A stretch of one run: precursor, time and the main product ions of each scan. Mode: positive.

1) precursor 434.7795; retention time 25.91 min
98.954 1.000
334.715 0.371
202.021 0.324
102.095 0.295
210.778 0.196
123.042 0.156
184.175 0.118
234.156 0.099
384.655 0.089
212.957 0.079
206.119 0.059
209.143 0.058
285.026 0.054
162.071 0.053
385.428 0.049
385.006 0.048
284.281 0.048
74.879 0.040
84.050 0.038
211.207 0.035
243.222 0.035
340.940 0.032

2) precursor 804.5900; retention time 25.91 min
184.150 1.000
623.552 0.466
747.550 0.162
146.979 0.107
86.109 0.099
601.578 0.068
313.358 0.021

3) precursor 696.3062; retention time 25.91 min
554.025 1.000
511.673 0.364
586.008 0.244
640.636 0.218
526.798 0.201
574.430 0.195
427.728 0.183
469.785 0.178
635.831 0.167
483.723 0.158
400.909 0.150
261.928 0.135
443.196 0.122
485.008 0.120
189.089 0.120
623.408 0.120
512.061 0.119
610.372 0.118
553.670 0.117
567.207 0.115
510.900 0.114
540.689 0.111

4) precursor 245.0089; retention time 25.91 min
162.926 1.000
54.995 0.799
161.010 0.617
144.963 0.529
83.064 0.503
99.054 0.456
95.019 0.453
135.056 0.406
188.987 0.360
217.003 0.357
227.133 0.347
56.972 0.342
121.054 0.338
107.108 0.278
174.999 0.270
119.058 0.267
142.967 0.265
219.010 0.255
147.047 0.233
199.190 0.231
125.098 0.205
157.169 0.190

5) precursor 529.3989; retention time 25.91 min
102.132 1.000
86.083 0.715
184.054 0.552
104.077 0.324
180.961 0.220
469.311 0.172
369.344 0.156
125.002 0.098
510.426 0.089
162.960 0.087
472.469 0.063
133.056 0.047
87.001 0.042
121.021 0.035
469.893 0.032
81.018 0.029
271.055 0.027
56.946 0.026
468.296 0.024

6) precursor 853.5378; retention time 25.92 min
184.038 1.000
283.992 0.371
570.537 0.186
86.106 0.145
268.175 0.112
267.832 0.103
184.982 0.050
492.235 0.050
282.976 0.049
576.682 0.048
818.539 0.047
730.164 0.042
95.102 0.039
481.242 0.039
164.988 0.039
104.053 0.037
299.142 0.037
478.342 0.037
124.986 0.037
81.109 0.035
325.912 0.034
603.308 0.034

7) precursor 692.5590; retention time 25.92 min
184.023 1.000
315.322 0.285
314.331 0.143
675.306 0.132
85.988 0.026
185.041 0.022

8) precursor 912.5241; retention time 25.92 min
184.065 1.000
526.179 0.241
561.838 0.120
645.461 0.119
552.446 0.119
653.658 0.107
738.262 0.105
775.522 0.102
554.348 0.102
329.163 0.102
555.320 0.100
808.631 0.099
867.607 0.094
531.117 0.094
285.994 0.093
599.430 0.092
867.991 0.090
407.009 0.086
289.356 0.082
804.793 0.080
768.786 0.079
301.099 0.072

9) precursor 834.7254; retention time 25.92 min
183.981 1.000
184.975 0.549

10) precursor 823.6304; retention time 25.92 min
184.054 1.000
185.050 0.255
186.055 0.119
86.042 0.052

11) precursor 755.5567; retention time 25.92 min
184.068 1.000
184.994 0.309
186.024 0.129
570.574 0.081

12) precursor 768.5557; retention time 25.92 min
183.936 1.000
627.568 0.099
502.351 0.033
506.411 0.022

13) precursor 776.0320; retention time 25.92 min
592.500 1.000
510.998 0.678
146.987 0.619
716.533 0.539
184.070 0.481
542.927 0.417
570.713 0.378
514.875 0.350
468.914 0.297
578.931 0.296
426.752 0.293
715.966 0.288
441.796 0.231
355.132 0.227
356.763 0.221
86.068 0.219
606.112 0.214
593.580 0.175
552.874 0.168
400.849 0.149
483.674 0.144
483.983 0.144

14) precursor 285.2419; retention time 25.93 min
56.968 1.000
71.014 0.394
95.035 0.378
85.029 0.348
170.989 0.321
99.113 0.270
144.062 0.247
69.054 0.214
109.134 0.188
54.964 0.176
143.018 0.175
81.097 0.164
229.166 0.163
269.032 0.162
89.017 0.155
88.031 0.154
123.161 0.132
152.995 0.130
66.992 0.117
97.053 0.110
82.958 0.110
141.914 0.107

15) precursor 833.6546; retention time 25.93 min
184.057 1.000
650.605 0.510
774.586 0.201
146.952 0.161
86.116 0.133
628.627 0.096
649.545 0.081
185.023 0.064
124.939 0.024

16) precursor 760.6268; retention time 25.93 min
184.130 1.000
184.994 0.276
185.994 0.109
125.076 0.021

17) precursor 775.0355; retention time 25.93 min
184.160 1.000
592.524 0.444
716.570 0.321
509.899 0.294
185.093 0.293
146.951 0.232
570.679 0.204
386.288 0.161
86.108 0.133
541.818 0.123
383.895 0.117
299.024 0.106
605.011 0.099
715.021 0.098
186.080 0.098
355.807 0.097
354.939 0.092
467.801 0.090
385.274 0.083
551.957 0.079
425.808 0.078
284.955 0.073

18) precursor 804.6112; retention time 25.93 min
184.064 1.000
624.574 0.380
748.595 0.133
185.018 0.130
147.022 0.097
86.103 0.090
602.596 0.056
623.615 0.046
125.029 0.021

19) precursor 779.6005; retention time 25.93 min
184.005 1.000
185.007 0.153
596.386 0.055
720.420 0.051
86.113 0.050
146.993 0.050
720.785 0.048
596.786 0.040
368.400 0.026
91.037 0.026
574.807 0.021

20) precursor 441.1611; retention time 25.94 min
99.021 1.000
352.051 0.423
381.375 0.218
159.059 0.152
95.061 0.136
265.182 0.094
385.143 0.093
109.143 0.084
180.951 0.070
82.985 0.064
199.032 0.062
123.145 0.056
97.055 0.056
56.911 0.056
370.763 0.055
423.379 0.052
81.041 0.050
170.989 0.047
341.189 0.047
85.107 0.043
151.041 0.042
71.055 0.041

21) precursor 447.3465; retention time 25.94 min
148.963 1.000
150.006 0.779
406.377 0.662
71.080 0.563
362.099 0.547
85.043 0.477
199.044 0.363
56.987 0.357
167.008 0.274
171.056 0.245
72.988 0.211
90.977 0.206
359.928 0.205
99.042 0.181
430.220 0.150
75.006 0.146
132.928 0.141
142.037 0.134
406.927 0.114
68.957 0.113
86.086 0.113
180.945 0.109

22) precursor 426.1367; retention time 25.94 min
228.935 1.000
271.097 0.443
355.955 0.372
349.062 0.321
383.963 0.162
95.093 0.144
100.978 0.119
57.009 0.112
84.949 0.108
59.957 0.104
326.012 0.099
109.038 0.091
202.114 0.090
184.079 0.090
58.986 0.083
408.358 0.081
227.979 0.080
313.200 0.078
288.814 0.076
71.059 0.076
319.183 0.074
385.458 0.070

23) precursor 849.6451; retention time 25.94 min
184.047 1.000
185.098 0.223
186.044 0.142
86.039 0.090
666.597 0.084
162.987 0.037
790.443 0.037
576.324 0.033
198.142 0.028
722.485 0.023
781.655 0.021
790.869 0.021
87.041 0.021

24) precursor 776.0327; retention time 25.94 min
511.945 1.000
427.778 0.795
286.186 0.751
469.966 0.606
716.987 0.592
146.915 0.555
543.987 0.549
593.557 0.530
515.881 0.526
717.489 0.479
184.017 0.458
606.951 0.375
579.855 0.316
385.894 0.295
592.761 0.293
484.843 0.281
484.523 0.276
565.055 0.258
510.937 0.254
357.683 0.236
554.143 0.232
86.044 0.230

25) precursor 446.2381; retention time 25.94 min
98.985 1.000
359.991 0.661
203.147 0.301
204.104 0.296
358.947 0.264
73.069 0.232
91.018 0.192
149.113 0.178
341.968 0.150
205.175 0.133
185.051 0.108
166.946 0.104
71.082 0.072
56.972 0.068
186.124 0.066
325.986 0.065
340.981 0.063
140.065 0.058
225.014 0.058
139.055 0.057
74.015 0.054
357.217 0.054

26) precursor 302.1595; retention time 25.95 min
99.109 1.000
54.925 0.125
102.044 0.122
213.196 0.105
123.093 0.089
81.095 0.069
140.958 0.069
95.063 0.060
93.053 0.059
56.963 0.056
71.059 0.053
163.115 0.047
104.979 0.044
85.023 0.039
242.295 0.039
133.086 0.035
68.994 0.035
121.086 0.035
244.188 0.033
67.041 0.032
83.037 0.031
107.032 0.029

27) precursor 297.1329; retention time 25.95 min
226.984 1.000
56.997 0.298
73.026 0.275
54.902 0.253
225.040 0.234
91.004 0.203
282.931 0.175
83.047 0.171
69.085 0.170
229.028 0.162
121.082 0.140
97.100 0.136
71.038 0.128
81.036 0.124
132.956 0.109
226.026 0.108
85.085 0.102
279.147 0.100
139.085 0.091
95.096 0.087
280.971 0.087
93.086 0.081

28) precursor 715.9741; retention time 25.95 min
510.843 1.000
426.778 0.715
384.780 0.639
578.914 0.615
468.827 0.456
184.106 0.450
514.898 0.369
606.028 0.296
441.825 0.233
542.812 0.229
399.868 0.225
400.759 0.221
591.890 0.205
564.884 0.201
575.436 0.193
483.837 0.185
356.872 0.174
575.773 0.168
515.913 0.159
495.677 0.136
563.974 0.126
398.764 0.119

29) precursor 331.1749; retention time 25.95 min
99.052 1.000
177.024 0.168
56.905 0.141
108.059 0.140
91.002 0.135
313.127 0.107
94.983 0.102
270.995 0.098
149.094 0.086
228.967 0.083
121.029 0.076
165.136 0.074
275.001 0.072
81.110 0.062
85.107 0.060
149.947 0.052
224.038 0.052
71.019 0.051
107.126 0.050
100.940 0.047
73.014 0.046
92.027 0.040

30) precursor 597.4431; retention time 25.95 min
541.446 1.000
485.347 0.657
485.889 0.078
80.996 0.078
95.121 0.071
429.327 0.064
68.982 0.062
121.026 0.053
85.095 0.048
119.123 0.041
67.030 0.041
83.099 0.038
123.110 0.037
71.069 0.035
91.119 0.032
311.091 0.031
133.087 0.030
109.020 0.028
293.305 0.026
184.034 0.025
337.302 0.024
97.002 0.020

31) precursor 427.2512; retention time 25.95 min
203.106 1.000
185.102 0.303
139.125 0.283
71.026 0.143
57.040 0.102
228.995 0.080
297.049 0.040
281.041 0.029
149.126 0.029
264.994 0.027
214.973 0.026
279.222 0.025
97.059 0.024
157.076 0.022
167.062 0.021
295.090 0.020
111.141 0.020

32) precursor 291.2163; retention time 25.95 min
123.014 1.000
121.162 0.995
273.141 0.678
57.017 0.660
105.047 0.490
84.991 0.447
179.097 0.371
81.028 0.360
249.049 0.358
69.041 0.347
146.986 0.339
97.100 0.339
137.076 0.330
217.107 0.309
189.079 0.295
133.117 0.291
245.187 0.288
100.989 0.284
109.007 0.284
71.087 0.281
89.012 0.258
197.204 0.258

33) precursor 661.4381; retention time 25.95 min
493.293 1.000
549.378 0.982
605.435 0.806
437.152 0.157
183.980 0.072
502.550 0.054
315.346 0.044
606.080 0.031
381.052 0.029
493.997 0.028
123.105 0.028
264.281 0.023
109.106 0.021
314.313 0.021

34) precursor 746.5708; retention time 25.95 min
184.063 1.000
385.278 0.482
624.521 0.265
185.011 0.262
186.063 0.169
146.959 0.111
364.263 0.109
288.342 0.049
91.007 0.045
86.077 0.041
93.117 0.040
602.466 0.039
266.305 0.036
159.140 0.034
81.043 0.032
105.037 0.029
107.037 0.029
187.115 0.028
67.064 0.027
623.584 0.026
131.019 0.026
121.115 0.024

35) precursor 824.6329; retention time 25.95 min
184.120 1.000
185.041 0.213
186.056 0.121
85.967 0.057
765.486 0.028
641.482 0.024

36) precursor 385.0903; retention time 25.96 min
225.047 1.000
356.760 0.563
239.057 0.532
221.123 0.404
99.043 0.221
298.936 0.219
167.045 0.173
148.941 0.172
72.980 0.166
295.081 0.164
227.038 0.130
91.078 0.129
202.040 0.056
102.070 0.055
244.023 0.047
367.315 0.046
313.097 0.045
281.033 0.041
80.981 0.035
160.027 0.033
216.028 0.030
334.816 0.029

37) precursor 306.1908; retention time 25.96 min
73.074 1.000
57.015 0.808
95.058 0.710
88.037 0.683
123.049 0.632
263.911 0.571
197.082 0.522
122.020 0.518
112.854 0.449
289.317 0.447
217.135 0.432
114.955 0.386
204.208 0.386
250.135 0.379
54.967 0.368
259.988 0.334
69.056 0.334
220.044 0.320
261.314 0.311
217.871 0.307
198.988 0.302
163.813 0.289

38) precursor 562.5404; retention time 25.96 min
195.139 1.000
89.024 0.307
133.100 0.182
71.009 0.101
177.075 0.074
506.467 0.068
85.093 0.068
107.131 0.050
72.071 0.033
398.195 0.030
544.329 0.030
184.110 0.029
398.968 0.029
151.015 0.028
193.245 0.025
400.118 0.025
95.090 0.025
480.216 0.024
149.165 0.024
506.135 0.023
197.253 0.022
271.315 0.020

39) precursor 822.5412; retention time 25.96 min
184.060 1.000
185.031 0.234
186.006 0.105
86.081 0.058
124.985 0.021

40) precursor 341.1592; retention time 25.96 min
73.082 1.000
91.061 0.844
99.048 0.525
56.954 0.345
71.002 0.249
91.967 0.223
74.035 0.221
325.891 0.202
100.070 0.187
81.087 0.160
54.926 0.153
85.117 0.150
68.990 0.112
96.075 0.083
283.967 0.083
95.029 0.079
326.290 0.064
125.045 0.060
201.826 0.055
57.990 0.053
201.242 0.052
72.061 0.051

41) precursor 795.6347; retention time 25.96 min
183.924 1.000
184.943 0.697

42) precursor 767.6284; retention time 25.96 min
184.052 1.000
185.000 0.129
708.593 0.101
86.089 0.060
626.550 0.036
562.553 0.031
584.567 0.030
146.956 0.027

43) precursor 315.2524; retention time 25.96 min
203.119 1.000
139.095 0.750
121.155 0.411
71.019 0.283
56.975 0.256
185.116 0.249
81.096 0.245
148.999 0.190
91.050 0.161
226.092 0.150
54.944 0.143
97.027 0.132
69.026 0.111
111.103 0.074
227.051 0.061
82.052 0.052
159.085 0.051
149.935 0.048
157.122 0.046
79.018 0.039
225.262 0.037
67.100 0.035

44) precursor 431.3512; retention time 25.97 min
167.046 1.000
165.013 0.505
360.993 0.456
166.079 0.235
71.017 0.208
207.078 0.197
193.108 0.187
375.056 0.173
56.997 0.160
151.041 0.146
413.369 0.144
83.028 0.141
123.127 0.137
149.034 0.135
80.984 0.129
179.087 0.110
221.007 0.109
85.049 0.102
203.081 0.097
91.021 0.097
73.062 0.089
163.171 0.086

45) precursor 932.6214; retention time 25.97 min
657.601 1.000
183.898 0.285
655.532 0.271
656.665 0.212
308.113 0.183
95.009 0.165
284.061 0.156
692.434 0.150
511.239 0.098
308.926 0.095
262.084 0.091
281.728 0.086
628.472 0.082
147.002 0.082
569.600 0.076
810.825 0.076
752.258 0.074
163.211 0.071
285.072 0.068
322.203 0.065
92.947 0.063
395.074 0.060

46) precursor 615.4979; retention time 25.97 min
339.337 1.000
311.272 0.923
287.191 0.809
259.229 0.788
95.079 0.727
203.094 0.542
133.056 0.536
81.094 0.466
597.580 0.459
97.088 0.448
109.138 0.409
92.982 0.395
105.084 0.390
269.236 0.388
161.006 0.383
119.151 0.368
329.318 0.361
135.154 0.355
71.049 0.337
328.385 0.320
107.113 0.296
241.161 0.284

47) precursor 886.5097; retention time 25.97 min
184.073 1.000
478.451 0.118
86.085 0.100
703.473 0.070
314.341 0.057
528.392 0.056
702.625 0.052
146.947 0.051
285.817 0.049
124.987 0.041
282.002 0.034
241.988 0.034
282.844 0.032
104.027 0.031
502.339 0.030
626.596 0.030
500.332 0.028
527.232 0.027
283.938 0.027
828.588 0.027
260.973 0.027
526.500 0.027

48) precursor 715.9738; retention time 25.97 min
383.714 1.000
467.811 0.990
509.942 0.935
425.740 0.891
513.707 0.779
577.853 0.562
355.715 0.521
573.578 0.492
604.962 0.436
562.960 0.379
440.927 0.360
483.014 0.345
541.964 0.324
399.971 0.291
482.553 0.281
563.718 0.276
264.168 0.275
506.967 0.264
510.328 0.221
637.196 0.218
466.677 0.214
424.998 0.201

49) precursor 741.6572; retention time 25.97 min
184.084 1.000
600.581 0.466
185.135 0.259
186.058 0.219
682.480 0.148
314.253 0.123
313.298 0.122
146.959 0.059
569.656 0.058
558.624 0.054
81.039 0.050
86.038 0.049
536.460 0.048
509.906 0.039
536.846 0.037
601.012 0.037
618.866 0.033
187.083 0.028
105.059 0.028
576.831 0.027
97.079 0.025
163.084 0.025

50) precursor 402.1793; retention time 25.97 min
227.020 1.000
297.087 0.801
225.069 0.667
223.047 0.414
99.007 0.412
241.096 0.347
149.031 0.323
220.966 0.319
301.029 0.277
299.107 0.271
369.265 0.244
239.088 0.227
295.054 0.212
240.082 0.199
315.074 0.196
100.117 0.178
226.267 0.173
91.038 0.146
229.010 0.135
225.786 0.126
151.035 0.123
167.040 0.108

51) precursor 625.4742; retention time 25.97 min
569.408 1.000
239.089 0.621
225.049 0.514
221.051 0.377
240.085 0.376
339.311 0.340
513.365 0.338
295.173 0.319
296.121 0.313
299.061 0.279
226.072 0.226
222.102 0.217
149.130 0.211
95.037 0.206
81.013 0.204
370.081 0.185
91.088 0.178
300.045 0.170
167.067 0.153
121.069 0.146
341.359 0.137
109.104 0.134

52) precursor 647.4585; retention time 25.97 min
535.335 1.000
479.277 0.732
591.400 0.658
423.227 0.324
184.064 0.125
535.758 0.088
367.354 0.058
133.085 0.042
629.673 0.035
329.247 0.033
479.786 0.027
534.779 0.025
591.975 0.023
548.755 0.023
121.056 0.023
159.127 0.021
163.010 0.021

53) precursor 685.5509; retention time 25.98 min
570.570 1.000
184.054 0.402
358.991 0.105
225.227 0.057
95.056 0.055
360.039 0.049
86.111 0.049
272.301 0.046
201.992 0.045
239.132 0.041
73.022 0.040
430.092 0.040
149.075 0.040
342.038 0.032
91.042 0.031
502.584 0.030
354.996 0.029
83.060 0.025
109.112 0.024
71.015 0.023
154.983 0.022
81.035 0.021

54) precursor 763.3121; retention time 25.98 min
286.259 1.000
184.109 0.967
185.035 0.403
746.399 0.353
386.293 0.301
186.009 0.279
385.330 0.218
86.066 0.069
186.971 0.066
379.329 0.053
286.924 0.034
183.776 0.032
378.159 0.030
83.087 0.026
95.003 0.023
149.102 0.023
97.132 0.022
119.077 0.022
93.046 0.022

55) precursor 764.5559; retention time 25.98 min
706.505 1.000
146.906 0.389
624.572 0.356
184.083 0.302
582.536 0.283
86.122 0.141
184.986 0.099
280.278 0.074
95.054 0.062
279.233 0.061
109.145 0.059
81.064 0.057
83.004 0.053
121.003 0.052
748.313 0.050
69.006 0.047
147.949 0.043
560.464 0.041
97.063 0.040
264.232 0.035
705.323 0.033
313.312 0.033

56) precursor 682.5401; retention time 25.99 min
264.276 1.000
361.256 0.909
337.296 0.611
203.253 0.388
269.181 0.303
95.045 0.276
109.122 0.195
80.966 0.193
189.051 0.191
287.192 0.184
118.999 0.181
175.082 0.180
121.144 0.177
67.077 0.177
91.053 0.176
129.107 0.174
131.072 0.172
133.076 0.159
147.135 0.147
177.117 0.135
93.105 0.131
135.145 0.129

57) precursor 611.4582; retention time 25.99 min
555.438 1.000
499.366 0.791
69.086 0.272
97.083 0.242
356.174 0.201
83.039 0.194
355.075 0.113
111.128 0.106
95.096 0.096
71.002 0.079
443.293 0.073
81.075 0.070
109.075 0.070
527.434 0.067
299.014 0.059
121.015 0.057
67.032 0.053
91.111 0.052
285.986 0.052
133.148 0.051
85.086 0.048
135.096 0.039

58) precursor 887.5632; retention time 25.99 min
184.048 1.000
341.310 0.404
627.476 0.391
185.007 0.157
86.036 0.111
203.209 0.109
627.831 0.101
478.189 0.095
131.050 0.084
479.309 0.078
528.216 0.075
243.080 0.067
242.065 0.066
528.801 0.065
285.981 0.060
81.115 0.056
155.093 0.055
269.070 0.051
175.195 0.049
96.953 0.045
141.993 0.042
271.325 0.041

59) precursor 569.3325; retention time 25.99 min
405.221 1.000
323.094 0.574
487.220 0.530
489.294 0.336
407.195 0.229
339.029 0.197
337.089 0.192
421.196 0.171
254.983 0.162
419.129 0.113
369.337 0.108
109.109 0.100
271.196 0.089
70.993 0.088
95.132 0.086
241.015 0.086
256.924 0.084
513.403 0.072
225.102 0.068
97.121 0.062
325.015 0.061
67.076 0.055

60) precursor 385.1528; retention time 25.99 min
226.999 1.000
225.046 0.468
241.048 0.366
223.095 0.305
221.101 0.259
91.022 0.232
331.145 0.220
369.334 0.219
300.972 0.216
149.021 0.211
299.086 0.196
73.012 0.181
239.005 0.180
167.069 0.180
161.864 0.178
358.939 0.170
297.021 0.170
225.749 0.157
56.954 0.108
229.125 0.100
275.072 0.096
226.088 0.094

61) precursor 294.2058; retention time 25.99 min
221.181 1.000
161.075 0.359
203.058 0.355
57.010 0.225
164.986 0.125
100.947 0.123
238.183 0.116
124.019 0.073
123.030 0.069
277.204 0.069
156.889 0.068
171.103 0.065
179.075 0.062
175.139 0.051
149.959 0.048
234.119 0.040
222.061 0.036
80.968 0.034
102.095 0.033
252.095 0.027
163.946 0.026
193.096 0.023

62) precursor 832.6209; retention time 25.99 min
184.084 1.000
649.551 0.686
773.603 0.260
146.981 0.158
86.115 0.138
627.564 0.093
124.997 0.021

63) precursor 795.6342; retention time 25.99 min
184.081 1.000
185.047 0.302
186.080 0.177
673.580 0.022

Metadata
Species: Homo sapiens
Mass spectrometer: Orbitrap Eclipse
Preparation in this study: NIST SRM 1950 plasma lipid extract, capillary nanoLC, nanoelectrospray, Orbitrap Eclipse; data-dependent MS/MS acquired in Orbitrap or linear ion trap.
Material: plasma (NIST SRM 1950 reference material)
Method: MS/MS in quadrupole linear ion trap
Project: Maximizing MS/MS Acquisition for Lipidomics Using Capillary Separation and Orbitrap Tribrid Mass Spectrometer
